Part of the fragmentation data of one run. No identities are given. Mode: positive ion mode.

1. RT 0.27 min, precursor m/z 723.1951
381.0789: 100
365.1047: 31
382.0826: 16
383.0776: 10
362.0941: 8
281.0697: 7
366.1094: 4

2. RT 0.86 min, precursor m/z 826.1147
622.0287: 100
188.0699: 40
205.0965: 16
623.0317: 15
189.0746: 5

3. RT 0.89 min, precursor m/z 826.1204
622.0280: 100
188.0697: 34
623.0316: 18
205.0973: 16
189.0747: 7
146.0608: 5

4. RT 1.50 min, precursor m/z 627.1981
624.0322: 100
333.0776: 59
351.0876: 36
222.0455: 19
204.0337: 15
627.1977: 11
625.0367: 10
334.0891: 9
305.0766: 9
622.0383: 8
477.9952: 7
167.9984: 7
240.0549: 7
369.1078: 7
166.0846: 7
623.0201: 6
288.0576: 6
289.0891: 6
352.0931: 5
331.9555: 5
542.0161: 5
315.0647: 5
498.1618: 5

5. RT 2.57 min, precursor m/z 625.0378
622.0287: 100
623.0317: 18
540.0069: 11
477.9891: 4
558.0184: 3

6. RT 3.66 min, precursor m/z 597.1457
207.0644: 100
175.0387: 72
208.0693: 16
147.0455: 11
271.0559: 10
119.0501: 8
176.0412: 8
181.0505: 8
177.0518: 4

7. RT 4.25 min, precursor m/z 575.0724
177.0545: 100
145.0281: 35
271.0596: 30
151.0394: 16
178.0586: 5
483.1554: 5
149.0595: 4
461.1681: 4
285.0793: 3

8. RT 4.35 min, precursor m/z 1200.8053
274.0917: 100
204.0863: 64
292.1013: 47
186.0754: 36
126.0541: 33
366.1409: 21
495.1813: 20
275.0959: 17
657.2335: 17
167.0335: 16
144.0659: 15
138.0566: 13
197.0471: 9
203.0844: 8
496.1821: 7
179.0336: 7
314.0860: 7
256.0814: 6
437.2446: 6
476.1335: 6
948.3324: 6
151.0389: 6
276.0995: 6
658.2354: 5
215.0540: 5
352.1052: 5
293.1071: 5
205.0889: 5
84.0435: 5
316.1040: 5
172.0613: 4
127.0401: 4
121.0271: 4
537.1965: 4
187.0771: 4
228.1303: 4

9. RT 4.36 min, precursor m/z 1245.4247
274.0917: 100
204.0863: 52
292.1028: 45
126.0546: 31
186.0751: 30
495.1801: 21
366.1403: 17
275.0959: 15
144.0655: 13
167.0337: 12
197.0425: 11
316.1043: 10
657.2354: 10
168.0646: 9
476.1359: 8
138.0546: 8
179.0347: 7
293.1059: 7
256.0813: 7
205.0879: 6
496.1870: 6
948.3287: 5
121.0270: 5
658.2437: 5
214.0700: 4
84.0446: 4
215.0542: 4
173.0917: 4
860.1259: 4
187.0766: 4
203.0827: 4
314.0854: 3
949.3411: 3
189.1222: 3
276.0993: 3
316.1659: 3

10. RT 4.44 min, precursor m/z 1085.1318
274.0917: 100
204.0867: 59
292.1033: 35
186.0762: 29
126.0543: 26
495.1860: 19
144.0644: 14
167.0341: 14
275.0946: 13
197.0450: 12
138.0538: 12
316.1034: 10
256.0808: 9
168.0664: 9
293.1059: 9
366.1426: 8
314.0857: 8
214.0718: 8
454.1562: 6
476.1377: 6
121.0285: 6
203.0816: 6
316.1687: 5
179.0360: 5
657.2408: 5
86.0964: 5
187.0744: 5
329.1801: 5
496.1871: 5
205.0890: 5
199.1106: 4
215.0542: 4
707.7271: 4
797.9343: 4
84.0447: 4
798.4410: 4

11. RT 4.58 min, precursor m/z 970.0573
86.0964: 100
203.0852: 92
189.1228: 88
199.1079: 70
708.0501: 55
324.1560: 54
702.0458: 54
798.4362: 54
329.1814: 53
797.9330: 47
707.7190: 45
860.4582: 45
171.1120: 44
316.1699: 44
175.0889: 42
274.0957: 42
500.2368: 41
198.0884: 40
171.0766: 40
701.7144: 39
311.1704: 39
702.3803: 38
227.1031: 38
282.1447: 38
708.3857: 37
769.4260: 36
860.1218: 36
429.1992: 34
231.0970: 34
437.2410: 33
345.1388: 32
181.0965: 32
640.3599: 32
739.3895: 32
312.1568: 31
187.0704: 31

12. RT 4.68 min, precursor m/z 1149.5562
205.0703: 100
439.3568: 47
187.0609: 32
421.3464: 30
169.0493: 18
457.3674: 18
163.0607: 17
440.3612: 14
141.0173: 14
186.0765: 13
458.3670: 12
422.3490: 11
204.0867: 11
203.0842: 11
274.0909: 10
292.1019: 10
86.0945: 9
97.0292: 9
247.0810: 8
316.1686: 8
207.0665: 7
319.1027: 7
241.0731: 7
626.3552: 7
597.3818: 7
138.0549: 7
460.2356: 7
171.1128: 6
782.0986: 6
159.0752: 6
206.0765: 6
954.5189: 6
87.0538: 6
403.3457: 5
377.2008: 5
387.1931: 5

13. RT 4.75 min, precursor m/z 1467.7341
569.2936: 100
570.2958: 36
437.2412: 22
204.0853: 18
656.3193: 17
324.1567: 15
246.1454: 12
472.2415: 12
186.0743: 11
274.0945: 10
133.0604: 9
411.1880: 7
657.3268: 7
766.3946: 7
571.2968: 7
455.2554: 6
552.2636: 6
1289.7161: 6
86.0971: 6
798.4328: 6
247.1487: 5
1055.5571: 5
525.2717: 5
898.4490: 5
412.2066: 5
1290.6592: 5
126.0539: 5
1159.9398: 5
332.1651: 5
1290.2031: 5
171.1130: 5
227.1033: 5
705.3726: 5
653.3337: 5
369.1767: 5
837.9410: 4

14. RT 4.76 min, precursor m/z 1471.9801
569.2952: 100
570.2988: 31
186.0762: 18
656.3206: 14
227.1050: 13
324.1513: 12
437.2375: 10
409.2442: 9
133.0620: 9
472.2409: 9
1468.2469: 8
524.2699: 8
657.3263: 8
246.1438: 8
411.1890: 7
798.4351: 7
898.4607: 6
1290.1797: 6
786.3707: 6
1290.6923: 6
1468.4907: 6
900.4638: 6
1468.7505: 6
1291.1847: 6
86.0960: 5
551.2806: 5
438.2438: 5
274.0881: 5
340.1843: 5
330.1689: 5
366.1483: 5
171.1147: 5
441.2362: 5
1471.9919: 5
567.2752: 5
1160.2903: 4

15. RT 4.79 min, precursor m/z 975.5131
86.0961: 100
199.1083: 92
203.0851: 92
274.0948: 86
198.0867: 84
181.0956: 69
171.1129: 67
739.3848: 66
708.0496: 64
707.7187: 63
702.0502: 61
187.1451: 48
640.3557: 48
204.0866: 47
798.4308: 45
702.3806: 45
369.1771: 44
329.1819: 43
457.3670: 43
708.3864: 43
171.0760: 43
243.1355: 42
739.8796: 42
316.1696: 42
332.1654: 39
701.7163: 39
215.1394: 39
439.3586: 39
216.0978: 38
740.3929: 36
345.1405: 36
189.1234: 35
268.1301: 35
426.2386: 34
187.0717: 34
228.1335: 33

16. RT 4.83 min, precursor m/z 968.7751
203.0850: 100
86.0966: 93
171.1125: 69
199.1077: 67
189.1235: 52
708.0543: 48
324.1562: 43
227.1019: 42
171.0769: 41
181.0968: 40
173.0919: 40
329.1826: 39
216.0974: 39
316.1692: 39
702.0474: 38
798.4384: 37
369.1772: 36
201.1242: 35
708.3792: 34
243.1335: 34
198.0892: 34
707.7167: 32
426.2350: 32
739.3929: 31
175.0904: 30
294.1818: 29
702.3785: 29
441.2345: 29
274.1003: 28
797.9360: 27
512.2729: 27
701.7156: 27
311.1709: 27
640.3558: 27
860.4562: 27
954.0258: 27

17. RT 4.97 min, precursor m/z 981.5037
981.5050: 100
507.1345: 10
215.1384: 4
203.0829: 4
70.0658: 4
86.0974: 3
445.1284: 3
199.1084: 3
509.1431: 2
508.1284: 2
739.9023: 2
171.0818: 2
798.4119: 2
439.3611: 2
897.4569: 2
387.1859: 2
243.1286: 2
437.2431: 2
654.3497: 2
171.1111: 2
198.0873: 2

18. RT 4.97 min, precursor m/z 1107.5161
439.3549: 100
421.3487: 74
159.0920: 61
419.1922: 40
958.4131: 38
318.1802: 38
542.2409: 36
440.3593: 35
163.0589: 31
401.1821: 30
560.2527: 28
588.2471: 26
457.3661: 25
959.4124: 24
318.1464: 24
136.0757: 23
169.0754: 23
719.3430: 23
587.2590: 20
273.1238: 20
384.1565: 19
422.3496: 18
605.2644: 17
1107.5154: 16
402.1767: 16
736.3690: 15
701.3346: 15
570.2349: 14
141.0200: 14
321.0830: 13
976.4095: 12
571.3952: 12
458.3696: 12
606.2720: 12
301.1554: 11
589.2498: 11

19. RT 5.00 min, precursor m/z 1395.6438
289.0912: 100
229.0702: 38
169.0493: 32
439.3563: 15
290.0939: 13
109.0277: 10
457.3673: 10
421.3453: 9
163.0594: 9
127.0388: 9
187.0599: 7
440.3612: 6
211.0596: 5
230.0732: 4
458.3669: 4
615.3882: 4
170.0510: 4
271.0798: 4
141.0173: 3

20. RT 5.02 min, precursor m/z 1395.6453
289.0916: 100
229.0703: 52
169.0493: 22
127.0388: 16
439.3582: 15
457.3675: 12
187.0602: 10
163.0598: 10
290.0948: 9
421.3486: 9
211.0601: 6
230.0721: 6
440.3612: 5
109.0282: 5
458.3685: 4
141.0184: 4
103.0383: 4
615.3925: 4
145.0485: 4

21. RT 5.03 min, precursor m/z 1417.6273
1417.6263: 100
169.0493: 9
289.0952: 8
229.0700: 7
126.0541: 6
162.0534: 5
457.3663: 5
471.3592: 5
177.0524: 5

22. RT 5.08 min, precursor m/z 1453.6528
169.0495: 100
331.1024: 68
455.3535: 44
437.3402: 37
109.0281: 34
473.3636: 27
456.3554: 20
271.0796: 14
425.3409: 13
163.0586: 13
397.3115: 12
438.3419: 11
332.1048: 10
419.3271: 9
211.0599: 8
170.0530: 8
189.1651: 7
379.2993: 7
145.0503: 6
613.3745: 6
207.1752: 6
139.0399: 5
249.1826: 5
205.1580: 5
474.3638: 5
649.3871: 4
426.3493: 4
127.0368: 4
321.0822: 4
141.0174: 4
439.3537: 4
457.3562: 4
215.1786: 4
631.3870: 4
407.3323: 4
203.1789: 4

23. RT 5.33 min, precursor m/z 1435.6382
169.0489: 100
331.1035: 67
109.0278: 25
163.0588: 18
271.0805: 18
332.1044: 15
211.0564: 9
437.3444: 9
455.3525: 8
170.0521: 8
473.3610: 5
419.3314: 5
145.0495: 4
456.3593: 4
229.0682: 4
321.0791: 3
457.3707: 3
139.0385: 3
455.2657: 3

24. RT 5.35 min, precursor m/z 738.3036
169.0491: 100
423.0810: 89
497.0816: 86
488.2348: 80
109.0282: 73
479.2293: 54
523.1288: 54
488.7357: 41
127.0389: 39
557.1002: 32
145.0495: 31
347.0963: 31
479.7344: 30
498.0838: 24
441.0893: 23
461.1291: 23
85.0281: 23
285.0269: 20
363.0609: 19
331.1015: 16
139.0385: 16
489.2344: 15
269.0587: 15
381.0703: 14
458.2248: 12
97.0271: 12
480.2346: 12
424.0864: 12
539.0947: 12
449.2193: 11
387.0615: 11
519.1005: 11
170.0534: 10
524.1295: 10
239.0478: 10
573.3461: 9

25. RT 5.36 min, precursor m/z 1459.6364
1459.6364: 100
169.0491: 43
331.1017: 31
109.0279: 17
271.0816: 9
959.5011: 6
439.3571: 5
523.1267: 5
997.5012: 5
211.0589: 5
332.1050: 4
457.3666: 4
960.5071: 3
421.3488: 3
170.0535: 3
998.4943: 3
127.0383: 3
163.0590: 2
139.0384: 2
440.3598: 2
1013.4697: 2
488.2356: 2
145.0482: 2
961.5049: 1
539.0924: 1

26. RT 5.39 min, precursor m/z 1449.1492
169.0491: 100
331.1023: 70
997.4993: 54
109.0284: 30
998.5037: 29
271.0809: 24
457.3676: 22
439.3579: 21
421.3447: 12
211.0596: 12
332.1050: 11
170.0524: 11
999.5023: 10
1135.5259: 9
959.4951: 7
1129.5521: 7
440.3638: 7
163.0594: 6
960.4922: 6
458.3734: 5
127.0380: 5
615.3898: 5
1136.5281: 5
139.0392: 4
633.3952: 4
1130.5547: 4
272.0854: 4
597.3793: 3
979.4897: 3
422.3501: 3

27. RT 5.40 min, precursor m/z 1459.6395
1459.6366: 100
169.0488: 25
523.1281: 12
331.0993: 11
959.4907: 9
109.0268: 9
1443.6409: 5
439.3641: 4
271.0773: 4
332.1040: 4
981.5021: 4
170.0507: 4
127.0379: 3
211.0558: 3
440.3619: 3
982.5207: 3
997.5010: 3

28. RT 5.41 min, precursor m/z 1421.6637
169.0492: 100
331.1022: 79
109.0280: 28
439.3571: 27
457.3669: 25
271.0813: 19
421.3469: 16
332.1052: 11
211.0604: 10
170.0528: 9
440.3600: 9
458.3709: 7
615.3914: 6
422.3512: 5
139.0384: 4
147.0663: 3
127.0384: 3
141.0177: 3

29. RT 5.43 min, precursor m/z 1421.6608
169.0494: 100
331.1022: 59
109.0282: 31
439.3570: 24
457.3683: 20
271.0810: 16
421.3475: 13
211.0600: 10
170.0527: 9
332.1054: 8
458.3716: 6
440.3598: 6
127.0385: 5
422.3493: 4
615.3901: 4
147.0651: 3
141.0176: 3
139.0387: 3

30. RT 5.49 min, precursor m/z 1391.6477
169.0494: 100
331.1013: 57
457.3677: 34
439.3570: 34
271.0817: 27
109.0277: 23
421.3467: 13
211.0594: 11
458.3710: 10
440.3637: 9
170.0519: 8
332.1064: 8
615.3907: 6
422.3497: 4
272.0825: 4
141.0156: 4
127.0374: 4

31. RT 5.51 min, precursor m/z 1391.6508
169.0490: 100
331.1014: 68
109.0282: 42
457.3673: 29
439.3582: 28
271.0816: 18
421.3475: 14
211.0598: 14
440.3594: 10
170.0525: 8
332.1031: 8
458.3677: 8
615.3873: 7
141.0176: 5
139.0407: 4
129.0556: 4
147.0625: 4
127.0372: 4
272.0808: 4
97.0271: 4
279.1074: 3
422.3516: 3
177.0397: 3

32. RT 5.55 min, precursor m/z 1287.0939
169.0489: 100
835.4472: 84
331.1028: 71
109.0281: 44
836.4474: 36
271.0816: 20
439.3575: 16
457.3693: 14
421.3441: 11
332.1038: 11
211.0607: 10
837.4546: 10
959.4971: 8
458.3649: 8
1135.5304: 8
1136.5370: 7
967.5014: 7
170.0522: 6
960.5001: 6
139.0388: 6
440.3591: 5
127.0388: 5
597.3818: 4
422.3485: 4
968.4993: 3
616.3939: 3

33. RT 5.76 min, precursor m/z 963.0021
507.1330: 100
129.0538: 37
147.0648: 29
423.3632: 28
491.2406: 26
508.1370: 20
441.3723: 16
85.0290: 15
500.2477: 15
491.7412: 15
835.4170: 11
331.1006: 10
660.2787: 10
733.8132: 10
523.1015: 9
203.1807: 9
889.9753: 9
541.1100: 9
853.4385: 9
445.1305: 9
963.0054: 9
489.1188: 9
733.3123: 9
424.3641: 8
442.3759: 8
500.7517: 8
889.4714: 8
720.4247: 8
481.0906: 7
215.1798: 7
660.7788: 6
217.1937: 6
189.1635: 6
219.1728: 6
501.2490: 6
854.4302: 6

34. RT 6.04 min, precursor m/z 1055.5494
423.3640: 100
424.3641: 35
145.0495: 26
405.3518: 22
567.4037: 14
217.1932: 9
441.3777: 9
599.3959: 9
581.3843: 8
141.0191: 8
425.3742: 6
203.1811: 6
477.1289: 6
201.1651: 5
365.3224: 5
177.1630: 5
406.3526: 5
585.4127: 4
600.3969: 4
366.3206: 4
85.0279: 4
205.1570: 4
568.4111: 4
189.1641: 4
127.0396: 4
177.0398: 4
219.2103: 4
187.1451: 4
147.0640: 3
219.1693: 3
215.1796: 3
269.0686: 3

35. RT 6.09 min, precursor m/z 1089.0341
507.1344: 100
423.3618: 28
145.0490: 25
127.0379: 17
963.4633: 17
445.1310: 15
508.1322: 15
129.0567: 12
405.3541: 11
491.2384: 10
85.0291: 8
489.1237: 8
331.1011: 8
217.1962: 8
101.0206: 7
964.4537: 7
981.4779: 6
203.1773: 6
177.1660: 5
424.3596: 5
651.2723: 4
525.1416: 4
481.0930: 4
523.0993: 4
817.4000: 4
541.1042: 4

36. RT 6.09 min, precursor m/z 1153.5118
1107.5079: 100
1113.5183: 75
1108.5151: 58
1114.5299: 58
1126.5251: 53
1125.5240: 51
1115.5259: 36
1109.5300: 20
523.0921: 16
1127.5300: 11
1110.4884: 8
1107.4277: 7
1108.0277: 6
395.0523: 6
1128.5006: 6
381.0156: 5

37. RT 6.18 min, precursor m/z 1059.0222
477.1215: 100
423.3628: 11
478.1328: 11
145.0505: 9
415.1179: 7
301.0906: 7
1051.8660: 5
229.1935: 5
127.0415: 5
407.3720: 4
405.3443: 4
175.1470: 4
495.1238: 4

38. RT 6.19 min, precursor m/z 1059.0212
477.1220: 100
301.0839: 17
217.1945: 16
644.0152: 13
423.3535: 12

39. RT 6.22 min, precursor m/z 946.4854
946.4853: 100
361.0731: 32
343.0654: 10
362.0822: 3
299.0761: 3
101.0250: 2
423.3630: 2

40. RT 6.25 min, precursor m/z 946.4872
946.4859: 100
361.0763: 46
607.3946: 8
362.0815: 5

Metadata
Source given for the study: food metagenome
Acquired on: maXis
Material: corn-soy-whey blend
Extract: methanol
Method: C18 RP-UHPLC maXis positive
Project: Peanut powders and RUSF
Repository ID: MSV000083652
